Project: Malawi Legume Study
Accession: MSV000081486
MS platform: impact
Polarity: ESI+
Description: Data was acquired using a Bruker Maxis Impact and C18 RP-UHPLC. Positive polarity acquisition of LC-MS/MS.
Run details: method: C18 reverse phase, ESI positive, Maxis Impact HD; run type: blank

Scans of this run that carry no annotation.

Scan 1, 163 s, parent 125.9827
(81.0344,13.4) (84.9584,100.0) (102.9682,4.5)

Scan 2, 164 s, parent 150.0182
(88.9526,28.8) (100.0165,45.5) (105.0334,87.9) (107.0170,42.4) (110.0098,36.4) (122.0189,25.8) (124.9937,27.3) (129.0182,34.9) (131.9726,48.5) (132.0054,100.0) (144.0103,50.0) (146.9997,25.8) (150.0166,30.3)

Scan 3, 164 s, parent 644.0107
(82.0258,1.9) (250.9422,2.3) (254.9187,2.0) (264.0170,2.7) (274.9351,2.0) (300.0562,2.3) (315.8174,1.9) (333.9496,2.3) (343.8190,2.1) (356.9365,2.0) (373.9450,2.0) (377.0287,2.5) (459.0015,2.5) (539.9201,2.1) (540.9988,2.1) (542.0060,1.9) (582.0131,2.0) (602.0240,9.8) (622.0356,2.1) (640.9982,19.0) (641.5004,3.9) (644.0118,100.0)

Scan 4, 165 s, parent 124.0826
(84.9578,6.4) (97.0085,7.4) (107.0639,5.5) (108.0448,5.8) (124.0855,100.0)

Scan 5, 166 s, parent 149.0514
(105.0154,27.8) (105.0326,100.0)

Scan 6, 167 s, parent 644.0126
(125.9979,2.3) (176.9854,2.9) (244.9211,2.7) (246.9207,3.6) (260.9539,2.7) (316.1106,2.5) (329.1553,2.4) (353.9209,2.4) (353.9417,2.8) (406.1396,2.9) (424.1115,2.7) (437.8354,2.6) (511.9125,2.7) (519.0009,4.4) (522.0152,3.2) (602.0231,13.4) (622.0153,3.7) (634.3301,2.3) (637.9749,3.8) (640.9573,3.0) (641.0083,6.5) (644.0135,100.0)

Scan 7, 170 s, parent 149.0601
(105.0312,29.6) (140.0305,5.0) (149.0574,100.0)

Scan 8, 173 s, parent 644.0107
(105.0324,2.9) (173.0115,3.0) (201.0208,2.8) (216.9096,3.1) (311.8959,2.7) (343.9373,3.3) (382.7969,2.8) (437.9896,3.9) (539.1475,2.8) (562.0148,2.7) (580.0297,3.3) (580.9619,3.0) (582.0196,5.0) (584.0372,3.2) (602.0281,13.6) (612.5003,3.2) (622.0521,3.8) (640.9397,4.0) (641.0021,21.7) (641.0983,3.6) (641.4993,3.2) (644.0088,100.0)

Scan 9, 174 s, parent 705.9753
(121.0856,6.8) (135.0140,6.3) (219.0093,7.3) (227.9007,6.5) (255.9683,7.1) (265.9596,6.0) (292.8932,8.1) (371.0824,6.5) (388.9535,6.3) (389.1005,6.3) (441.9767,7.3) (467.9488,6.3) (512.9329,6.8) (539.0698,7.3) (580.9851,6.3) (618.7449,7.1) (622.0297,24.9) (643.9697,17.4) (644.0165,100.0) (645.0071,9.6) (645.0440,14.1) (705.9769,21.4)

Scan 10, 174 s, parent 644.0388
(236.8745,14.9) (246.9225,12.4) (248.9172,23.7) (258.1357,16.5) (317.6689,13.9) (321.0119,13.9) (323.0530,21.6) (329.1252,11.9) (398.9381,14.4) (465.9200,13.9) (488.8975,14.4) (519.9994,12.4) (542.0032,23.7) (546.0312,12.4) (559.2551,14.9) (578.1707,12.9) (602.0231,76.3) (622.0184,17.5) (638.9698,13.4) (641.0064,100.0) (641.2977,16.5) (641.9968,19.1)

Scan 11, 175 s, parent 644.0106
(206.8781,1.6) (206.9878,1.7) (294.0690,1.9) (334.0933,2.9) (354.2055,1.8) (380.0449,1.6) (393.9748,2.2) (395.0821,1.5) (467.2233,1.4) (512.9753,1.5) (518.0156,3.6) (525.4629,1.5) (532.9306,1.6) (540.8980,1.5) (575.1238,1.5) (599.0475,1.5) (602.0250,5.9) (603.0142,1.6) (641.0028,11.6) (641.4998,6.7) (641.9993,3.9) (644.0122,100.0)

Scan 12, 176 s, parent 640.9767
(246.1108,64.3) (257.9232,57.2) (288.9366,54.8) (290.0263,59.5) (290.9817,64.3) (306.9306,69.1) (309.0037,71.4) (318.9423,85.8) (323.1870,61.9) (335.8581,59.5) (338.1175,54.8) (338.9103,54.8) (370.9126,54.8) (382.0234,59.5) (415.9618,71.4) (493.8205,71.4) (496.7955,69.1) (501.5339,76.2) (518.0022,100.0) (561.9982,61.9) (601.9980,78.6) (603.0308,85.8)

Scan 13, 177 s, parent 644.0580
(125.0196,15.2) (200.8805,15.8) (206.9636,18.3) (228.9730,16.5) (267.9432,14.6) (348.9525,14.6) (371.9640,20.1) (393.9622,15.8) (403.1822,24.4) (510.9532,21.9) (515.1823,19.5) (526.1093,19.5) (540.0135,16.5) (559.8364,17.7) (562.0226,29.9) (562.4086,21.9) (599.0305,17.1) (602.0198,65.9) (641.0020,100.0) (641.4884,17.1) (641.5264,41.5) (642.0275,21.9)

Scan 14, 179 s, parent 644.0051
(178.9981,1.5) (248.9799,1.3) (268.9254,1.4) (274.9191,1.4) (285.9472,1.7) (295.1828,1.5) (303.1184,2.2) (311.9414,1.3) (349.0466,1.3) (373.9587,1.3) (443.2012,1.5) (542.0043,1.4) (545.1976,1.4) (551.4788,2.3) (571.9850,1.7) (602.0288,8.4) (623.1599,1.3) (637.9673,1.7) (641.0073,19.0) (641.9827,2.0) (642.0304,2.0) (644.0108,100.0)

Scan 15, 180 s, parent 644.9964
(204.9662,60.9) (205.0987,63.1) (243.9524,71.7) (246.9264,52.2) (274.9313,65.2) (301.0355,54.4) (304.9086,80.5) (320.1408,47.8) (427.4749,65.2) (466.8225,50.0) (468.1547,58.7) (491.0440,65.2) (533.4006,67.4) (551.0200,50.0) (568.9361,89.2) (584.8209,60.9) (601.0811,54.4) (602.0230,100.0) (618.9753,67.4) (634.8546,54.4) (641.5050,93.5) (643.4455,52.2)

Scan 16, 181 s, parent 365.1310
(129.1028,11.0) (169.0429,6.6) (177.1180,6.6) (185.0841,8.0) (194.9195,5.6) (201.0877,5.6) (212.9196,6.3) (249.0319,6.6) (300.9235,8.6) (303.0648,11.0) (306.9466,8.3) (306.9943,9.3) (316.9789,9.0) (319.1483,14.0) (329.8404,7.0) (335.2178,7.3) (336.8806,5.3) (346.9743,7.3) (358.2287,7.0) (363.1777,6.3) (365.1319,100.0)

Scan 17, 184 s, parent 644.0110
(180.1104,1.7) (211.1405,2.1) (270.9218,1.6) (288.0074,2.2) (289.0983,2.2) (290.9235,1.6) (317.1264,1.6) (474.9111,1.9) (538.0093,2.0) (539.9986,2.0) (560.3986,1.8) (602.0203,9.0) (603.0179,3.7) (622.0206,2.3) (637.9601,1.9) (639.8132,1.9) (640.9418,3.0) (640.9973,12.2) (641.5114,4.2) (642.0096,4.3) (642.0421,2.5) (644.0101,100.0)

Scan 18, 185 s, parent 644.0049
(226.9796,1.6) (254.9208,1.6) (259.0013,1.6) (295.0836,2.6) (317.3907,2.5) (350.9662,1.6) (435.9773,2.4) (437.9948,2.4) (446.7970,1.6) (455.0034,1.7) (532.3962,2.1) (588.9763,1.8) (598.8950,1.7) (601.9796,2.3) (602.0255,14.5) (603.1549,1.7) (619.9618,2.5) (622.0296,2.8) (641.0042,20.4) (641.3318,4.9) (641.4977,7.2) (644.0096,100.0)

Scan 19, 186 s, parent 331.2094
(89.0296,6.1) (95.0441,4.8) (105.0340,7.5) (143.0725,3.9) (149.0599,100.0) (161.9625,3.6) (174.0414,3.7) (183.0087,3.7) (183.0316,4.8) (205.0477,4.1) (210.9008,4.8) (225.1456,3.6) (258.9918,4.1) (262.0284,5.9) (264.0547,3.6) (271.0461,4.1) (272.0804,4.5) (283.9169,3.7) (289.0529,4.5) (313.2310,4.6) (329.1852,7.0) (331.2086,20.3)

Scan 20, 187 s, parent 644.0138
(190.9794,1.8) (257.0966,1.3) (261.8550,1.6) (291.9785,1.3) (316.8923,1.4) (326.9778,1.5) (457.7971,1.3) (459.0184,1.4) (518.0117,1.4) (538.0125,1.5) (559.9356,1.3) (582.0125,2.3) (587.0050,1.7) (602.0217,5.6) (603.0240,2.2) (622.0279,1.7) (640.3578,1.4) (640.8494,2.2) (641.0025,10.1) (641.5087,5.2) (642.3664,1.6) (644.0112,100.0)

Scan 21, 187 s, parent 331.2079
(84.9575,6.9) (95.0470,13.2) (98.9730,4.3) (118.9131,3.5) (135.1168,5.2) (137.0562,4.3) (149.0107,5.4) (149.0595,100.0) (158.9308,5.0) (214.8653,6.3) (215.0259,3.5) (215.1010,5.4) (217.0824,6.7) (219.0132,5.0) (230.9347,3.7) (237.0231,5.2) (253.1561,5.2) (256.9200,4.1) (285.0587,3.9) (303.9804,7.1) (313.1507,5.8) (331.2076,87.3)

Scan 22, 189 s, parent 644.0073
(246.9226,2.6) (254.9297,4.1) (260.9283,2.4) (265.0978,2.8) (288.9402,2.4) (328.0012,2.7) (353.0121,2.4) (404.4303,2.5) (413.9630,3.6) (435.9923,2.6) (451.0241,3.6) (455.9890,2.5) (501.9886,2.7) (542.0018,4.1) (563.0175,2.8) (582.0092,2.7) (597.5580,2.7) (602.0249,9.6) (603.0068,3.2) (614.1097,3.2) (641.0006,19.8) (644.0095,100.0)

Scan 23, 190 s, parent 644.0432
(82.9451,23.8) (150.0679,23.1) (165.0282,29.2) (188.9730,23.1) (207.9574,23.1) (249.9932,18.5) (268.9504,23.1) (285.9132,16.9) (322.9907,18.5) (392.4494,18.5) (459.0937,18.5) (508.9864,19.2) (515.9489,19.2) (554.3534,17.7) (562.0055,23.1) (573.0556,23.1) (580.9458,17.7) (598.0416,20.8) (602.0202,86.2) (603.0245,28.5) (637.9851,19.2) (641.0046,100.0)

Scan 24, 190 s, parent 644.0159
(226.9825,1.5) (248.9771,1.6) (265.9476,1.8) (271.0625,1.6) (317.9728,1.6) (331.9370,1.5) (336.9187,1.6) (340.9229,1.8) (341.3842,1.8) (371.8884,2.0) (426.9097,1.5) (435.9866,1.7) (477.9836,2.9) (501.9946,1.8) (543.0256,1.6) (582.0098,2.9) (602.0251,10.8) (603.0166,2.1) (638.0037,1.6) (640.9986,11.8) (641.5099,7.7) (644.0095,100.0)

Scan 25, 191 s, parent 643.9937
(191.9611,14.4) (228.9747,15.7) (254.8543,10.4) (259.9673,10.9) (267.9940,10.9) (276.0328,15.2) (310.9915,12.2) (371.0900,10.4) (374.0598,11.7) (391.9759,10.4) (411.4854,13.5) (412.9669,15.7) (415.1390,10.9) (480.0008,17.0) (514.1727,11.3) (558.3345,11.3) (563.0034,11.3) (575.8700,12.6) (602.0179,58.7) (603.0221,11.3) (641.0085,100.0) (641.5221,11.7)

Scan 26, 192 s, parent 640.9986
(239.0922,15.7) (247.9331,33.5) (309.9431,14.2) (332.9340,15.2) (334.8810,18.8) (372.2332,14.7) (373.9531,17.8) (378.3617,18.3) (412.0976,16.2) (446.2071,14.2) (490.9019,14.7) (518.0079,20.3) (535.9136,20.3) (539.3745,14.7) (541.0647,22.8) (542.4357,15.2) (569.1300,18.3) (602.0272,66.0) (606.9778,13.7) (611.1305,13.7) (622.0363,17.3) (641.0034,100.0)

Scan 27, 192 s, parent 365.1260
(120.0800,8.6) (130.8911,7.3) (140.0694,9.3) (148.8995,5.3) (238.9276,5.3) (243.0642,8.6) (247.1330,11.3) (249.9665,5.6) (254.9276,7.3) (271.0297,6.6) (304.0309,6.6) (307.1186,8.0) (308.1299,14.3) (311.9955,6.3) (330.0538,5.6) (340.9139,6.3) (349.1470,9.6) (363.2154,5.6) (365.1313,100.0)

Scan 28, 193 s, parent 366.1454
(169.0889,43.4) (176.0173,60.4) (204.0126,32.1) (213.0016,60.4) (237.1026,32.1) (239.9506,34.0) (245.2297,32.1) (248.9183,34.0) (251.9578,39.6) (267.0533,49.1) (306.0062,39.6) (318.9307,39.6) (322.0171,50.9) (331.1828,43.4) (337.2067,100.0) (364.1040,50.9) (366.1486,62.2)

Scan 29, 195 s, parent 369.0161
(167.9378,37.0) (181.0849,45.2) (205.0426,34.3) (228.9179,37.0) (229.8852,34.3) (242.0044,35.6) (268.9231,50.7) (291.7677,45.2) (298.7156,41.1) (303.0683,37.0) (326.0750,38.4) (330.0279,37.0) (337.6996,38.4) (338.7599,50.7) (349.0002,100.0) (350.1476,67.1) (357.4413,38.4) (357.9874,46.6) (361.0161,50.7) (366.1812,56.2) (366.4388,39.7) (367.1965,50.7)

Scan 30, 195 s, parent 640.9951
(179.0513,35.2) (215.1394,26.4) (247.9277,24.2) (288.0586,34.1) (348.1490,35.2) (349.0020,33.0) (356.7784,42.8) (366.8790,29.7) (375.8126,33.0) (389.1891,25.3) (414.8374,25.3) (460.8807,25.3) (464.5639,29.7) (494.2447,27.5) (518.0064,47.2) (530.7853,30.8) (553.3220,27.5) (597.9695,28.6) (601.0695,31.9) (602.0354,100.0) (602.9295,25.3) (605.0532,27.5)

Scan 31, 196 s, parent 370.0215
(120.9766,53.5) (149.9455,42.3) (169.0296,36.6) (208.9470,49.3) (226.0956,36.6) (247.9356,90.1) (261.0562,40.8) (261.2620,46.5) (265.9485,73.2) (285.9409,53.5) (288.7140,40.8) (317.1035,57.8) (329.0023,94.4) (338.9981,77.4) (348.9261,50.7) (356.0842,53.5) (358.0047,100.0) (360.0190,76.1)

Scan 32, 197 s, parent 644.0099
(242.9600,2.6) (243.9456,2.5) (353.3886,2.2) (354.8479,1.8) (463.1259,2.7) (481.2080,2.4) (492.9680,2.3) (514.9688,2.2) (518.0006,2.2) (539.9988,2.0) (543.1319,2.1) (559.0254,1.9) (582.0048,2.0) (582.9520,2.7) (585.0248,1.9) (587.2972,1.9) (602.0209,6.9) (603.0302,2.1) (622.0109,1.9) (640.9970,18.9) (641.4945,3.2) (644.0120,100.0)

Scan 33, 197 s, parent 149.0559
(95.0489,28.6) (105.0325,100.0) (126.9698,53.2)

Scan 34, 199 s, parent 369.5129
(109.1022,50.8) (138.9899,94.9) (167.2145,62.7) (185.9533,96.6) (229.9256,67.8) (239.9507,49.1) (243.9397,50.8) (246.9375,54.2) (291.8230,69.5) (297.9887,64.4) (319.0014,71.2) (328.7339,54.2) (329.8382,64.4) (338.0070,78.0) (338.9471,79.6) (339.0061,69.5) (347.9684,49.1) (348.9884,54.2) (349.0163,54.2) (353.3878,50.8) (358.0142,59.3) (360.0049,100.0)

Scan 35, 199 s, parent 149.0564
(95.0500,7.4) (105.0325,19.9) (129.8647,11.2) (130.0865,4.6) (149.0589,100.0)

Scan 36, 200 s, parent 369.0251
(163.9453,57.5) (205.9563,67.5) (213.0951,80.0) (221.0341,52.5) (243.9351,57.5) (248.9162,70.0) (254.9304,92.5) (264.0163,80.0) (267.9400,85.0) (291.0439,62.5) (298.2694,70.0) (308.1457,57.5) (313.9377,100.0) (323.1018,60.0) (323.8803,62.5) (338.6845,70.0) (338.9965,90.0) (339.2201,60.0) (343.1901,57.5) (348.7273,82.5) (353.2054,90.0) (366.9536,55.0)

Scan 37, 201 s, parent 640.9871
(148.9612,40.3) (174.8450,36.1) (232.9170,36.1) (244.9187,48.6) (252.9308,37.5) (287.9587,45.8) (325.1574,41.7) (332.9609,37.5) (337.1043,58.4) (378.9658,36.1) (446.9604,38.9) (480.3795,44.4) (491.7144,37.5) (515.8429,48.6) (560.4886,48.6) (582.0139,54.2) (602.0245,98.6) (602.0623,100.0) (603.0187,50.0) (603.2028,59.7) (619.9637,40.3) (637.9789,41.7)

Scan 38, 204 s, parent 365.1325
(96.0878,8.3) (133.1010,6.0) (137.0974,5.2) (161.0083,5.0) (177.0895,6.4) (193.0360,5.2) (237.9308,6.9) (238.9845,10.0) (243.0974,7.6) (250.9449,5.5) (254.0117,6.4) (279.0636,5.5) (283.0363,8.1) (297.2421,8.1) (316.7716,7.1) (332.1578,10.5) (336.9467,10.7) (337.2113,7.1) (338.8190,6.7) (341.0628,6.2) (351.0192,7.6) (365.1369,100.0)

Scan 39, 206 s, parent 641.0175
(212.9167,14.8) (224.9463,14.2) (268.0181,21.9) (282.0286,17.4) (285.8667,19.4) (292.0635,14.8) (325.1241,17.4) (337.1060,17.4) (373.9619,20.0) (385.0058,25.8) (387.0367,17.4) (434.8443,20.6) (477.9844,15.5) (481.1486,18.1) (494.9283,14.2) (559.8378,20.0) (562.0120,49.0) (582.0179,38.1) (599.0272,14.8) (601.9208,19.4) (602.0351,100.0) (622.0408,18.1)

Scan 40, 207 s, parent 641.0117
(187.9490,21.3) (204.9859,14.8) (221.9743,21.9) (247.9299,21.9) (265.9877,18.1) (323.8398,15.5) (414.9187,16.1) (428.8969,17.4) (448.9248,15.5) (455.9835,20.0) (457.9783,20.0) (465.1066,18.1) (467.9090,17.4) (522.1819,16.8) (561.9590,20.6) (562.3821,18.1) (571.9039,18.1) (602.0251,100.0) (619.9827,16.1) (623.5812,15.5) (630.9942,16.1) (641.0140,79.3)

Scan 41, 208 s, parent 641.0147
(186.9611,17.9) (213.0003,13.7) (222.9531,13.7) (223.1004,17.9) (246.9238,13.2) (269.9259,13.2) (270.9309,16.8) (281.9381,12.6) (317.2021,13.7) (327.0814,13.2) (331.9515,17.9) (337.1044,31.6) (339.1725,14.2) (342.2422,13.2) (379.2041,14.2) (436.9436,16.8) (472.9318,18.4) (558.8319,16.8) (562.8626,13.7) (600.0355,14.2) (602.0175,100.0) (641.0070,95.3)

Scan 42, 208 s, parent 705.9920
(149.0557,7.9) (170.0488,6.6) (269.0000,6.0) (326.0671,7.6) (329.8650,9.1) (345.0177,7.9) (365.1440,11.4) (386.3781,9.1) (449.1564,7.3) (485.7770,9.1) (502.0060,6.0) (589.9334,6.3) (590.5653,7.9) (602.0362,9.1) (644.0073,100.0) (644.9760,7.6) (645.0292,11.0) (649.9980,7.6) (659.9780,6.6) (662.8818,15.1) (677.0491,11.7) (705.9843,10.1)

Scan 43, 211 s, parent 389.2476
(101.0596,6.9) (121.1047,6.4) (149.0270,7.7) (194.9323,6.4) (198.0236,7.4) (208.9302,6.2) (211.0213,8.5) (222.9892,7.2) (242.0387,8.5) (260.9514,6.4) (271.9363,6.9) (307.0447,6.2) (316.9518,6.9) (337.0609,6.2) (340.9619,7.2) (345.0699,7.4) (348.7684,7.4) (358.0189,13.8) (360.0172,7.9) (362.9568,6.2) (373.9665,6.9) (389.2497,100.0)

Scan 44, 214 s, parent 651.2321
(99.9868,5.7) (128.9555,5.5) (149.0676,9.8) (181.1315,9.6) (230.9128,6.0) (253.1050,5.2) (262.8896,7.4) (282.8367,7.1) (291.0667,7.4) (296.0014,15.0) (299.0008,6.6) (321.8626,5.7) (337.0650,12.3) (337.1043,100.0) (338.1100,9.3) (458.0300,5.7) (483.0434,7.4) (494.8848,7.9) (505.0461,6.3) (582.0560,5.7) (622.0506,10.9) (631.0143,6.8)

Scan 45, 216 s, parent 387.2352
(91.9806,8.2) (103.0477,10.1) (163.1109,7.8) (206.0451,12.1) (214.9520,8.6) (241.1238,10.1) (255.1013,10.9) (279.1525,9.7) (286.9011,10.9) (291.0835,13.2) (303.9684,10.9) (309.9589,9.3) (311.1820,11.3) (316.9718,10.5) (319.1011,8.9) (327.2626,9.7) (336.9920,9.3) (357.1430,8.2) (361.9346,8.2) (384.0986,8.2) (385.1588,8.9) (387.2348,100.0)

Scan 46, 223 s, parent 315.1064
(105.0324,21.3) (121.1007,2.8) (130.8899,2.5) (149.0594,100.0) (150.0626,13.9) (197.0987,2.3) (202.8943,3.5) (210.8561,2.4) (222.0332,2.9) (228.9984,2.4) (230.0643,2.1) (237.0695,5.1) (238.1081,2.1) (247.0589,2.5) (273.0409,2.7) (313.1262,2.1) (313.2188,3.9)

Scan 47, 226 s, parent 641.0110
(80.0531,16.1) (225.9502,15.5) (232.9654,15.5) (254.0969,18.0) (255.9921,21.1) (261.1222,19.3) (278.8591,16.8) (282.9797,18.6) (329.0059,17.4) (340.9583,16.1) (349.0153,19.9) (437.9812,19.9) (443.0723,17.4) (457.9851,19.9) (494.9548,22.4) (497.4200,16.8) (562.0070,20.5) (588.5255,17.4) (602.0222,49.7) (604.0386,19.9) (622.0300,23.6) (641.0045,100.0)

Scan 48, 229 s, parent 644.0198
(130.9947,24.4) (236.9077,21.1) (263.1416,21.1) (272.9429,24.4) (280.0557,26.8) (286.9397,22.8) (323.3165,20.3) (358.9290,20.3) (365.9759,27.6) (370.9956,20.3) (379.8840,22.0) (391.9815,22.0) (459.9277,22.0) (481.8191,22.0) (487.1722,25.2) (502.7724,26.8) (520.0198,26.0) (563.7781,25.2) (582.0147,24.4) (602.0207,100.0) (641.0060,77.2) (641.4990,27.6)

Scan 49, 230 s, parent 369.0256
(183.9863,24.8) (212.9136,23.3) (228.9140,41.4) (228.9816,20.3) (247.9309,63.1) (252.9258,21.1) (269.9366,21.8) (287.9512,20.3) (290.8634,25.6) (291.1299,21.1) (296.9366,22.6) (297.9864,21.1) (328.0000,20.3) (328.4050,21.1) (329.0294,21.1) (339.2172,30.1) (339.2480,31.6) (344.1821,23.3) (349.0082,100.0) (357.0075,24.8) (359.0029,21.8) (360.0224,48.1)

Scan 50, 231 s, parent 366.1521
(124.9870,100.0) (133.0981,90.9) (159.9151,81.8) (169.0874,51.5) (175.1523,48.5) (223.0435,54.6) (223.1484,87.9) (237.0489,51.5) (269.8424,51.5) (291.0985,54.6) (296.9518,51.5) (299.0374,57.6) (331.9872,48.5) (335.1801,54.6) (339.0830,81.8) (363.9157,54.6) (364.1812,57.6)

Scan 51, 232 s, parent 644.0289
(93.0740,18.1) (191.9614,26.6) (192.0314,24.9) (226.9748,13.0) (232.1768,16.4) (243.9287,13.0) (332.1969,14.7) (334.0386,17.5) (373.9770,14.1) (514.1859,13.0) (534.9270,13.6) (539.9850,26.0) (557.0022,19.2) (582.0361,13.6) (591.3773,13.6) (594.9608,13.0) (601.9998,32.8) (602.0352,43.5) (604.9764,14.1) (641.0139,100.0) (641.5114,33.3) (641.9998,14.1)

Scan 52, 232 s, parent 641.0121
(177.0031,24.3) (178.9509,22.1) (185.9539,27.9) (220.9716,18.4) (254.9250,17.7) (284.9035,20.6) (307.0013,16.9) (315.0592,16.9) (332.8898,17.7) (346.9557,24.3) (350.9120,16.9) (502.8443,18.4) (518.0090,25.7) (562.9501,17.7) (571.4897,23.5) (581.9817,22.8) (585.9791,20.6) (602.0317,49.3) (603.0286,47.1) (631.0154,24.3) (638.9561,18.4) (641.0054,100.0)

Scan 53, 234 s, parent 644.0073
(183.0427,3.2) (196.9455,3.3) (251.9123,3.3) (253.0055,3.3) (281.0025,3.7) (287.0595,3.7) (294.1119,5.6) (357.1508,4.4) (420.2636,3.6) (490.8658,3.3) (558.0197,3.7) (568.8881,3.3) (602.0237,14.3) (602.9641,4.6) (603.0138,7.7) (615.9652,4.2) (631.0096,7.6) (640.9326,4.2) (641.0047,19.4) (641.5019,4.8) (642.0078,3.3) (644.0126,100.0)

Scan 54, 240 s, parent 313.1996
(105.0351,18.4) (119.0917,5.3) (122.0999,6.3) (149.0151,4.9) (149.0606,100.0) (153.8860,5.7) (172.0855,5.3) (181.0822,6.1) (195.0359,5.1) (201.0021,4.9) (205.0112,6.8) (241.0591,5.5) (260.1652,5.1) (261.7312,5.3) (268.2990,8.9) (270.9229,5.7) (270.9751,5.5) (271.1505,5.3) (285.1167,7.2) (288.9367,8.6) (311.2588,6.8) (313.1980,98.3)

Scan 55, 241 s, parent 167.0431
(84.9372,5.2) (84.9591,100.0) (102.9714,23.6) (108.9567,6.5) (120.9793,5.5) (124.0872,20.6) (124.9856,8.7) (125.0881,16.6) (125.9851,19.4) (140.9491,7.4) (143.0511,8.7) (143.9988,38.7) (144.9986,4.5) (149.0746,7.9) (161.9862,5.7) (162.0062,35.0)

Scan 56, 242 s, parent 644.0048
(163.0175,3.3) (165.0492,3.1) (211.9072,2.5) (226.9157,3.9) (254.9295,2.5) (279.0972,3.0) (287.0625,2.5) (337.1035,3.3) (407.0397,2.5) (468.9968,3.0) (506.9802,3.2) (560.7210,2.4) (562.0124,7.0) (582.0209,3.6) (590.5214,2.5) (596.9692,2.8) (602.0181,10.2) (617.9922,3.2) (622.0242,3.3) (635.9836,2.5) (641.0084,16.9) (644.0132,100.0)

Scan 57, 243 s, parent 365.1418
(99.0773,54.2) (166.0850,62.5) (193.0905,93.8) (235.1354,52.1) (243.2965,52.1) (259.0768,35.4) (259.1381,41.7) (272.9011,100.0) (279.0121,39.6) (293.1263,43.8) (305.0952,35.4) (313.2292,54.2) (319.9861,62.5) (323.0000,54.2) (345.2247,60.4) (349.3958,33.3) (359.2610,43.8) (363.1821,37.5) (363.2399,52.1)

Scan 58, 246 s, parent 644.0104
(221.9326,5.5) (230.9733,5.0) (259.9381,5.7) (265.9904,5.1) (316.1132,4.4) (324.9727,4.6) (369.1675,5.7) (382.9409,5.3) (390.8456,4.8) (394.9095,4.8) (417.9664,5.1) (480.4554,5.0) (480.9590,4.8) (502.0061,5.3) (523.2369,6.9) (534.9825,4.6) (544.9928,5.3) (580.9338,5.0) (602.0193,12.7) (623.0656,8.0) (641.0040,16.6) (644.0095,100.0)

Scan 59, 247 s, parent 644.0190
(122.0526,3.7) (139.0833,4.4) (149.0620,4.0) (177.0160,5.7) (246.9492,4.7) (321.0951,2.7) (323.9084,2.9) (407.1121,3.0) (419.0908,3.7) (433.9862,3.0) (517.1078,3.0) (529.0375,3.2) (532.2233,3.0) (539.9551,2.8) (539.9850,3.8) (575.1011,3.5) (587.0751,3.0) (602.0145,3.7) (602.1340,5.1) (641.0002,10.1) (641.5038,4.0) (644.0110,100.0)

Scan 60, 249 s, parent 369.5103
(133.9719,48.5) (158.9233,40.9) (168.0934,47.0) (267.9915,84.9) (268.9676,36.4) (273.7264,42.4) (285.9494,37.9) (288.9808,45.5) (297.9913,71.2) (307.9930,36.4) (316.9755,68.2) (337.4067,48.5) (338.9960,36.4) (342.2188,40.9) (348.7360,45.5) (349.0678,51.5) (349.8988,36.4) (351.0189,40.9) (358.0122,100.0) (359.9948,36.4) (367.1754,50.0)
